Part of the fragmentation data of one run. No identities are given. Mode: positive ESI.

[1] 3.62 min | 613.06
228.18(12.07) 228.99(14.48) 251.64(17.16) 422.62(9.65) 423.73(10.99) 497.00(16.63) 514.14(9.92) 544.52(10.19) 613.06(100.00) 613.15(10.99)

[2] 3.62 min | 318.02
162.87(67.72) 177.03(73.10) 177.70(53.76) 180.86(60.21) 210.01(59.13) 251.80(100.00) 269.80(59.13) 270.29(54.83) 273.96(65.58) 278.78(56.98)

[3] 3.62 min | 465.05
174.05(33.33) 177.05(38.89) 198.98(29.86) 222.04(28.47) 255.76(29.86) 319.09(30.57) 332.71(42.36) 382.68(32.64) 414.68(34.03) 465.05(100.00)

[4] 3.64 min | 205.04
100.95(48.00) 102.93(42.99) 103.14(45.00) 120.90(54.98) 138.91(100.00) 142.91(47.00) 148.36(56.98) 155.39(49.00) 156.90(45.00) 184.88(47.00)

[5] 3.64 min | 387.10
66.16(12.84) 118.96(11.60) 178.04(24.69) 205.04(100.00) 206.95(12.10) 252.82(12.60) 257.98(13.83) 271.40(18.27) 272.78(12.84) 301.28(13.09)

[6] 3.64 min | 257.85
116.89(23.69) 123.95(30.05) 163.89(24.28) 193.32(29.47) 214.85(46.83) 217.83(27.73) 230.82(48.56) 234.83(100.00) 248.83(24.28) 252.85(26.59)

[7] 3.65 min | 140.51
120.87(100.00) 126.64(56.25)

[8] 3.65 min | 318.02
178.04(36.04) 179.05(39.65) 196.03(48.66) 205.04(100.00) 213.39(39.65) 233.78(42.33) 248.92(36.94) 272.30(43.24) 287.98(36.04) 316.05(55.86)

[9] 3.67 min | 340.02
111.98(81.01) 177.03(100.00) 253.97(72.17) 274.87(60.74) 302.26(78.47) 311.81(67.09) 311.95(65.82) 314.75(59.47) 337.51(60.74) 340.02(60.74)

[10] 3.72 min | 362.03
73.23(42.63) 156.06(58.94) 173.99(48.07) 183.07(100.00) 284.99(41.87) 299.77(48.83) 301.26(38.77) 329.77(43.41) 360.04(63.57) 362.02(99.22)

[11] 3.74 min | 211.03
106.92(64.11) 116.92(67.38) 125.88(55.42) 125.92(63.04) 136.89(56.54) 137.17(58.69) 140.89(82.62) 158.90(92.38) 168.88(100.00) 180.85(64.11)

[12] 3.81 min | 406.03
188.01(13.12) 202.87(12.65) 279.96(12.41) 339.07(14.56) 349.73(14.32) 361.20(12.89) 377.97(14.32) 403.03(12.65) 405.81(13.60) 406.03(100.00)

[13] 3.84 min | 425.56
90.71(65.23) 124.73(86.96) 260.99(100.00) 331.06(72.46) 357.74(88.43) 360.77(66.65) 364.69(62.30) 407.05(84.08) 423.01(79.69) 425.54(76.81)

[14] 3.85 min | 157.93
57.49(39.99) 80.48(51.32) 106.93(48.71) 115.91(42.60) 116.89(39.99) 120.88(42.60) 133.92(100.00) 134.88(47.83) 142.93(53.03) 152.89(45.21)

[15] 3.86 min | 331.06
115.44(32.32) 147.19(48.88) 178.94(36.08) 214.82(35.33) 224.33(34.59) 224.81(31.57) 251.76(30.83) 266.31(37.60) 282.31(31.57) 331.06(100.00)

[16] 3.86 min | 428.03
102.02(10.93) 178.04(10.08) 296.66(10.71) 313.14(10.71) 331.74(11.77) 371.22(10.08) 379.70(12.18) 382.21(11.77) 425.04(20.80) 428.03(100.00)

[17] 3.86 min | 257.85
95.28(40.99) 125.87(37.70) 158.85(44.26) 163.64(40.99) 192.35(41.80) 198.83(41.80) 198.86(50.00) 212.99(42.63) 213.04(47.53) 234.84(100.00)

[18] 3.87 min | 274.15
54.64(43.07) 101.91(40.87) 181.83(38.70) 183.85(46.00) 186.86(41.60) 198.84(79.54) 218.51(37.23) 234.84(100.00) 263.80(37.23) 269.80(39.40)

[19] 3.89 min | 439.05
144.01(100.00) 272.97(51.86) 331.55(58.35) 341.09(46.29) 355.95(50.93) 368.40(51.86) 370.80(49.07) 390.67(50.93) 437.02(54.64) 437.03(49.07)

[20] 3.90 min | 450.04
111.02(43.90) 138.98(46.34) 166.02(57.71) 191.90(47.14) 264.99(49.58) 272.30(42.29) 363.78(43.90) 371.08(53.66) 417.14(45.53) 450.04(100.00)

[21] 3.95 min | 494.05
144.01(23.91) 184.01(26.95) 188.01(21.30) 235.85(23.47) 351.70(23.05) 359.20(22.17) 362.67(25.22) 376.72(28.27) 417.16(26.51) 494.05(100.00)

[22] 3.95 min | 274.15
90.01(47.46) 104.39(45.75) 130.94(41.53) 135.65(41.53) 145.00(44.07) 145.96(42.38) 186.52(56.79) 188.52(47.46) 198.85(42.38) 234.85(100.00)

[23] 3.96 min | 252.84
104.30(17.18) 123.91(16.50) 124.92(15.82) 146.90(19.19) 163.89(15.82) 198.84(49.83) 200.83(23.57) 216.84(16.16) 218.84(17.85) 234.85(100.00)

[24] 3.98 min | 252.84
137.01(35.91) 166.96(35.91) 177.84(49.29) 183.85(36.62) 185.82(33.81) 198.84(78.86) 200.84(76.07) 208.83(39.43) 217.83(43.65) 234.84(100.00)

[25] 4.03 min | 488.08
269.03(24.34) 316.33(26.46) 350.03(27.51) 366.71(25.93) 367.67(25.39) 369.71(24.34) 428.67(24.87) 446.65(25.39) 474.36(29.10) 488.07(100.00)

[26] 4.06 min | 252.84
97.95(41.72) 125.88(35.25) 179.84(38.13) 180.83(35.96) 191.86(47.49) 218.82(51.81) 234.85(100.00) 235.84(35.96) 252.83(64.75) 252.83(43.90)

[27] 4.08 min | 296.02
109.05(50.00) 120.20(47.22) 147.05(41.67) 152.88(39.82) 158.86(45.36) 168.08(46.29) 168.10(100.00) 198.83(41.67) 251.80(50.00) 260.77(37.96)

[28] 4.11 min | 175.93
85.92(58.89) 106.92(48.61) 116.93(50.49) 132.98(50.49) 134.88(53.27) 138.89(79.44) 140.89(93.46) 142.17(47.66) 147.95(49.54) 156.89(100.00)

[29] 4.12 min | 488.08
267.07(45.53) 273.82(44.65) 314.71(42.85) 339.71(46.44) 348.00(41.97) 368.70(43.75) 410.64(41.06) 417.14(44.65) 428.66(100.00) 488.08(56.25)

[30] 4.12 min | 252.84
97.95(49.10) 101.82(41.97) 101.90(52.69) 176.82(46.44) 183.60(55.37) 185.82(44.65) 198.84(56.25) 216.84(100.00) 234.84(92.87) 241.81(42.85)

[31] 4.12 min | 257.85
97.91(28.93) 106.91(28.30) 181.90(28.30) 198.84(76.71) 200.83(37.11) 216.84(29.57) 218.84(30.81) 234.84(100.00) 235.83(43.41) 252.83(28.30)

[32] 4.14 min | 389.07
130.94(20.37) 222.83(28.44) 224.80(27.49) 224.98(19.91) 277.96(19.91) 280.02(22.28) 299.77(29.39) 303.45(30.32) 331.17(21.33) 389.07(100.00)

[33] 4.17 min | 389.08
163.90(23.07) 192.79(21.15) 235.48(23.56) 236.79(23.56) 251.90(30.76) 277.23(25.49) 286.99(21.15) 288.71(21.63) 318.75(21.15) 389.07(100.00)

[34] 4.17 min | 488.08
127.02(37.21) 332.72(41.87) 338.66(31.79) 351.75(36.43) 392.69(38.77) 428.66(41.09) 432.65(37.21) 437.62(33.33) 441.09(46.51) 488.08(100.00)

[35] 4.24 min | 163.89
62.63(41.67) 97.91(46.88) 97.94(48.95) 104.99(70.85) 106.92(61.47) 115.92(44.80) 125.42(44.80) 128.00(45.83) 134.92(30.20) 142.92(100.00)

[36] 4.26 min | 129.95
85.18(30.69) 116.89(100.00)

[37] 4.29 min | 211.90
88.24(39.36) 89.41(53.27) 97.91(36.06) 98.93(33.62) 106.92(54.10) 111.91(55.76) 133.92(100.00) 134.92(42.63) 140.90(61.47) 141.90(51.66)

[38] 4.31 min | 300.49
189.48(46.61) 212.00(47.46) 219.51(43.21) 231.03(47.46) 234.81(47.46) 240.83(44.07) 261.82(48.32) 269.80(100.00) 276.88(44.07) 297.29(42.38)

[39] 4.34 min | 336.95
130.94(43.53) 167.36(50.93) 187.02(45.36) 212.77(49.07) 269.79(50.00) 276.78(48.14) 277.78(47.22) 294.78(100.00) 295.27(46.29) 300.77(55.57)

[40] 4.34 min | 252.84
117.05(58.15) 135.53(56.10) 172.49(45.92) 182.33(65.28) 198.85(68.36) 203.83(56.10) 216.84(55.08) 220.94(59.18) 228.82(47.95) 234.85(100.00)

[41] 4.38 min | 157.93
63.37(41.58) 88.91(41.58) 97.91(95.07) 106.92(100.00) 116.88(45.56) 124.92(95.07) 133.92(44.56) 134.88(43.55) 142.93(70.31) 148.88(46.53)

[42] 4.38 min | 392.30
119.32(55.47) 148.95(46.36) 159.96(55.47) 177.01(50.88) 195.40(100.00) 195.90(42.72) 234.79(50.00) 237.76(57.28) 276.77(52.73) 359.71(47.27)

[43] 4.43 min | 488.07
150.51(15.77) 156.97(16.41) 163.00(20.19) 309.70(15.45) 356.79(17.66) 428.65(20.19) 446.11(18.30) 446.66(15.77) 470.79(17.35) 488.08(100.00)

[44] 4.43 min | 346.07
141.95(22.95) 150.95(23.77) 174.00(20.90) 222.99(22.95) 230.03(100.00) 235.77(22.55) 249.76(22.55) 254.85(21.31) 260.81(24.18) 286.07(30.74)

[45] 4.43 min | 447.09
157.03(19.43) 164.98(25.90) 238.07(23.49) 263.80(19.03) 337.01(25.51) 359.71(22.27) 418.67(19.43) 425.72(20.64) 447.09(100.00) 447.43(22.67)

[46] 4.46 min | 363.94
132.04(100.00) 238.96(45.73) 240.80(36.43) 256.15(37.21) 270.49(51.95) 289.26(40.31) 300.15(51.17) 304.24(38.77) 308.83(39.53) 362.17(72.07)

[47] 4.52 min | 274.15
106.04(69.34) 134.88(41.70) 189.86(32.15) 198.84(68.36) 212.15(32.15) 216.84(74.85) 217.84(34.18) 234.84(100.00) 239.83(37.18) 274.15(44.21)

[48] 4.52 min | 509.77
164.02(45.68) 308.83(42.24) 351.95(43.97) 408.16(54.30) 418.84(42.24) 420.64(41.38) 426.78(51.71) 470.60(42.24) 507.06(100.00) 510.06(47.41)

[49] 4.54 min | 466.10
121.04(27.22) 131.03(30.18) 149.03(30.18) 158.01(63.28) 209.04(34.11) 227.04(77.39) 228.05(26.56) 319.10(66.89) 337.10(100.00) 412.10(73.44)

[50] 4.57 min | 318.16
116.52(62.21) 121.05(54.05) 148.47(59.18) 213.83(53.08) 240.79(55.08) 242.77(57.13) 243.52(100.00) 256.15(82.67) 269.79(57.13) 318.19(59.18)

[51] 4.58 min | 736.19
83.29(54.35) 101.48(63.04) 359.09(100.00) 478.65(48.90) 481.63(44.56) 498.70(59.77) 509.52(54.35) 522.59(44.56) 547.05(48.90) 561.47(65.23)

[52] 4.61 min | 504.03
280.38(65.67) 295.06(45.09) 324.44(50.98) 327.78(45.09) 338.96(60.79) 374.18(54.88) 378.66(55.86) 388.71(49.02) 449.16(61.77) 504.03(100.00)

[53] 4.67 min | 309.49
96.65(37.72) 199.36(53.52) 204.15(43.85) 212.53(42.99) 213.07(38.60) 213.38(38.60) 244.02(42.99) 260.79(45.61) 269.80(100.00) 306.98(35.08)

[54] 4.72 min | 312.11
82.83(29.54) 119.48(28.98) 134.99(28.42) 156.96(33.52) 175.86(28.42) 232.85(38.65) 237.78(30.10) 262.49(28.98) 265.68(27.83) 276.78(100.00)

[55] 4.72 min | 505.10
303.77(14.05) 320.74(12.95) 336.95(12.40) 338.74(12.40) 351.71(16.25) 355.63(14.60) 417.78(15.70) 465.37(12.67) 505.03(13.77) 505.11(100.00)

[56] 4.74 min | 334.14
132.04(26.46) 134.94(19.85) 170.54(21.01) 203.84(20.24) 228.12(24.51) 247.77(23.35) 259.93(19.85) 272.13(100.00) 294.79(31.52) 334.14(30.74)

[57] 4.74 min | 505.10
224.94(9.52) 334.74(9.86) 372.80(8.00) 401.86(8.00) 418.66(9.52) 450.02(8.00) 492.56(9.69) 495.02(9.36) 504.98(8.50) 505.10(100.00)

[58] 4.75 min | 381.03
131.94(54.39) 193.27(54.39) 196.12(100.00) 216.00(42.99) 259.01(48.24) 273.80(59.67) 283.72(46.48) 298.29(50.00) 363.95(43.85) 373.73(46.48)

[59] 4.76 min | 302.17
137.06(42.85) 162.49(44.36) 194.82(57.13) 196.50(46.61) 221.53(79.69) 230.53(75.20) 231.77(43.60) 268.41(43.60) 273.79(43.60) 302.16(100.00)

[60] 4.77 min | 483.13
113.64(53.76) 211.05(54.83) 222.59(53.76) 227.00(69.87) 266.06(60.21) 297.14(64.50) 319.10(77.44) 337.10(100.00) 337.73(69.87) 412.09(69.87)

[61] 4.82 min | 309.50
157.95(42.97) 164.96(38.45) 188.48(39.75) 197.49(40.38) 234.52(35.89) 235.55(40.38) 243.52(100.00) 250.80(48.07) 253.02(35.89) 261.53(35.89)

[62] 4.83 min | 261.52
105.02(40.19) 177.49(30.40) 195.49(30.88) 213.53(31.86) 222.55(50.49) 225.52(31.86) 230.54(100.00) 234.52(43.14) 243.51(38.72) 244.02(50.00)

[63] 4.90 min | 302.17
166.91(86.28) 176.53(100.00) 194.52(71.24) 210.82(90.38) 251.81(73.97) 260.78(65.72) 261.30(72.61) 269.80(89.01) 281.81(72.61) 302.18(75.34)

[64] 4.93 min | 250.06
61.77(44.56) 138.90(58.40) 138.98(58.40) 145.31(48.51) 175.47(59.42) 193.03(100.00) 194.82(45.56) 204.36(64.36) 221.02(48.51) 239.02(57.42)

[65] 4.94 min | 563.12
183.98(30.76) 248.00(31.47) 249.71(33.57) 255.98(33.57) 310.75(34.28) 358.03(32.86) 358.66(39.16) 409.34(48.95) 461.51(32.86) 563.12(100.00)

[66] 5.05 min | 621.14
100.07(42.43) 199.05(58.59) 329.00(48.49) 377.21(47.49) 421.64(43.43) 437.01(56.54) 477.02(55.57) 510.92(42.43) 545.99(55.57) 621.13(100.00)

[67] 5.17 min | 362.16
65.01(37.50) 146.05(39.38) 180.05(33.13) 257.15(31.25) 260.81(32.50) 290.76(31.25) 300.15(100.00) 301.15(42.50) 301.24(31.25) 362.17(57.52)

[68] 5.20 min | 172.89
97.94(49.37) 106.92(78.47) 112.92(56.98) 116.88(54.44) 129.95(51.90) 136.01(63.28) 142.92(58.25) 147.95(48.10) 152.89(100.00) 163.40(68.36)

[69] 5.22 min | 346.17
145.57(45.29) 182.98(51.90) 200.83(51.90) 239.84(69.82) 240.12(43.41) 241.12(100.00) 242.13(47.17) 284.17(61.33) 285.16(42.46) 291.27(50.93)

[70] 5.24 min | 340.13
112.94(41.14) 141.94(37.92) 232.79(43.55) 240.12(47.58) 245.76(40.33) 255.75(43.55) 261.29(38.72) 271.41(46.78) 288.49(45.17) 340.13(100.00)

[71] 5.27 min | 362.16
132.04(13.44) 208.74(10.38) 212.14(9.69) 256.15(100.00) 257.15(11.05) 266.45(9.36) 300.15(47.95) 320.78(10.55) 344.16(18.03) 362.16(18.20)

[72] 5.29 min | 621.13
83.20(10.47) 120.00(9.88) 161.68(10.87) 361.11(8.50) 381.66(10.87) 405.71(9.69) 436.98(10.28) 534.55(9.48) 540.01(9.09) 621.13(100.00)

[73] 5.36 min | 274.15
100.03(53.08) 102.04(45.14) 116.88(45.14) 126.91(46.02) 188.88(46.02) 198.87(65.48) 226.31(54.88) 234.84(100.00) 256.14(64.60) 274.15(63.72)

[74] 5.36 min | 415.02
107.04(100.00) 118.30(54.74) 119.03(95.80) 135.01(51.56) 165.01(58.94) 173.06(66.31) 239.15(52.64) 268.75(53.66) 300.72(57.91) 307.76(64.21)

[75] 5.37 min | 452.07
158.05(46.61) 193.03(46.61) 231.98(54.35) 260.33(71.83) 290.96(66.02) 300.14(92.24) 318.76(51.46) 341.08(49.51) 445.69(51.46) 450.17(100.00)

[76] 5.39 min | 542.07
138.00(16.06) 171.03(13.57) 183.99(100.00) 246.05(16.63) 282.35(13.29) 330.32(13.02) 424.29(14.40) 431.16(17.72) 433.28(14.69) 481.02(14.12)

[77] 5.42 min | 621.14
236.90(48.90) 324.15(48.90) 371.67(45.65) 446.70(48.90) 472.59(50.00) 489.72(46.73) 497.98(66.31) 534.53(48.90) 554.89(50.00) 621.14(100.00)

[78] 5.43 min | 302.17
69.53(22.38) 75.57(21.01) 123.03(20.54) 146.95(27.86) 180.88(21.01) 249.30(22.38) 258.16(34.25) 284.17(30.59) 290.74(26.93) 302.17(100.00)

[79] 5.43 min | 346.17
83.58(60.64) 138.97(41.72) 174.80(40.94) 206.79(41.72) 217.01(42.53) 219.05(40.16) 284.16(100.00) 285.16(49.61) 324.78(41.72) 346.17(96.04)

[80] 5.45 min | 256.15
56.85(44.43) 110.06(41.67) 111.00(50.00) 154.97(47.22) 174.81(51.86) 198.84(100.00) 216.84(67.58) 236.86(46.29) 252.84(52.78) 256.17(46.29)

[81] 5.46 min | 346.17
119.05(19.91) 150.04(19.91) 188.70(20.35) 224.80(20.35) 233.27(21.68) 240.00(21.68) 240.16(21.24) 269.79(22.57) 284.16(100.00) 346.17(47.34)

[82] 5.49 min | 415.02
119.03(67.58) 145.92(46.29) 165.01(45.36) 312.18(50.00) 330.24(59.28) 334.70(61.13) 336.75(38.89) 352.22(44.43) 408.93(100.00) 412.15(43.53)

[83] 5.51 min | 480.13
97.02(28.49) 179.06(27.95) 265.04(26.88) 282.15(39.79) 282.16(32.79) 283.15(27.42) 300.16(85.50) 318.16(100.00) 388.86(27.95) 444.12(28.49)

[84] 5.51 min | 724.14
153.72(16.10) 183.99(50.68) 295.98(15.06) 433.07(15.41) 436.99(100.00) 438.00(40.75) 438.99(27.05) 570.81(16.78) 604.48(20.20) 635.10(15.41)

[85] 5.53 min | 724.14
183.98(27.37) 196.02(31.27) 260.12(28.49) 436.73(29.61) 436.99(100.00) 438.00(37.99) 442.13(25.15) 583.30(27.37) 590.31(28.49) 612.50(24.58)

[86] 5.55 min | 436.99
223.91(9.55) 235.04(9.55) 239.93(8.43) 250.98(8.24) 264.14(8.61) 302.98(14.05) 349.95(8.61) 429.66(9.36) 436.99(100.00) 437.06(17.98)

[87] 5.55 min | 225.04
113.92(44.80) 117.01(42.70) 128.96(39.58) 133.36(46.88) 138.90(71.88) 140.98(52.10) 163.40(58.35) 174.91(100.00) 197.93(42.70) 210.91(47.92)

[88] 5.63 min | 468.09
104.07(16.11) 109.05(15.77) 183.99(100.00) 213.82(18.79) 256.49(15.77) 276.78(18.46) 310.35(21.47) 323.83(16.77) 352.79(15.44) 432.66(17.79)

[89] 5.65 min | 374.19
139.00(34.74) 141.98(34.74) 164.01(34.03) 197.00(36.89) 291.77(41.14) 309.72(39.72) 312.18(100.00) 326.63(36.18) 357.71(37.60) 374.19(36.18)

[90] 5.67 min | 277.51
89.40(50.93) 165.99(51.90) 179.09(48.12) 198.84(100.00) 212.82(66.02) 217.91(52.83) 232.97(48.12) 234.84(72.66) 248.83(48.12) 249.86(48.12)

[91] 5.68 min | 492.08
95.70(30.71) 111.03(30.71) 123.06(56.20) 124.94(37.26) 183.99(100.00) 185.00(32.69) 240.08(35.30) 330.15(30.05) 332.98(33.33) 431.03(33.98)

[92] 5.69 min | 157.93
46.12(46.14) 71.06(35.89) 115.91(42.72) 116.88(37.60) 124.92(58.11) 130.94(44.43) 133.92(100.00) 134.42(58.11) 136.87(37.60) 142.92(48.71)

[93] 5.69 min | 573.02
124.02(26.66) 142.87(39.48) 183.99(23.58) 213.00(23.07) 290.76(22.56) 354.68(23.58) 526.91(26.15) 557.09(23.58) 573.02(100.00) 573.10(35.38)

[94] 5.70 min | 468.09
124.92(42.21) 183.99(100.00) 295.15(35.72) 321.02(57.81) 335.33(38.96) 343.28(46.09) 381.17(35.06) 409.93(41.55) 449.01(33.76) 466.06(34.42)

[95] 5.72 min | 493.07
104.06(44.48) 123.06(21.14) 147.05(20.70) 175.07(19.82) 183.99(100.00) 258.00(29.08) 330.01(20.70) 337.81(20.26) 339.13(20.70) 396.69(25.12)

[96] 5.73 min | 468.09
68.61(10.69) 86.17(13.59) 124.94(16.48) 183.99(100.00) 195.48(13.37) 207.02(12.70) 238.00(11.13) 270.15(10.69) 318.87(10.69) 338.88(11.36)

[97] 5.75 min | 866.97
104.06(5.74) 241.05(4.33) 412.26(4.52) 421.69(4.71) 452.96(100.00) 453.02(4.24) 453.96(37.01) 454.96(15.82) 455.01(4.14) 455.96(7.25)

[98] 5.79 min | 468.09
121.05(38.31) 139.97(34.03) 157.43(36.89) 183.99(100.00) 293.06(36.18) 302.74(37.60) 325.11(34.74) 343.03(35.45) 396.86(33.33) 468.11(36.89)

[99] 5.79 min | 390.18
64.41(28.37) 129.47(28.37) 133.05(29.81) 240.16(25.00) 284.17(75.98) 285.17(54.35) 326.74(26.44) 328.17(58.64) 372.18(31.25) 390.18(100.00)

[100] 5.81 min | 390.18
102.04(11.86) 200.29(12.05) 284.16(100.00) 285.16(16.99) 300.48(11.66) 328.17(62.65) 341.02(26.29) 372.18(14.62) 373.19(16.60) 390.18(42.09)

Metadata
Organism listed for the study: Bryozoans and Tunicates
Acquired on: maXis
Study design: Benthic interaction samples (mostly bryozoans and tunicates) were collected from ARMS plates in Moorea.
Preparation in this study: Extracted with ethyl acetate and methanol; UPLC-MS/MS on a Bruker maXis qTOF.
Extract: ethyl acetate and methanol
Method: UPLC-MS/MS qTOF maXis
Setting: ARMS plates, Moorea, Pacific Ocean
Project: Moorea Interactions 2014 UPLC-MS/MS qTOF Maxis
Repository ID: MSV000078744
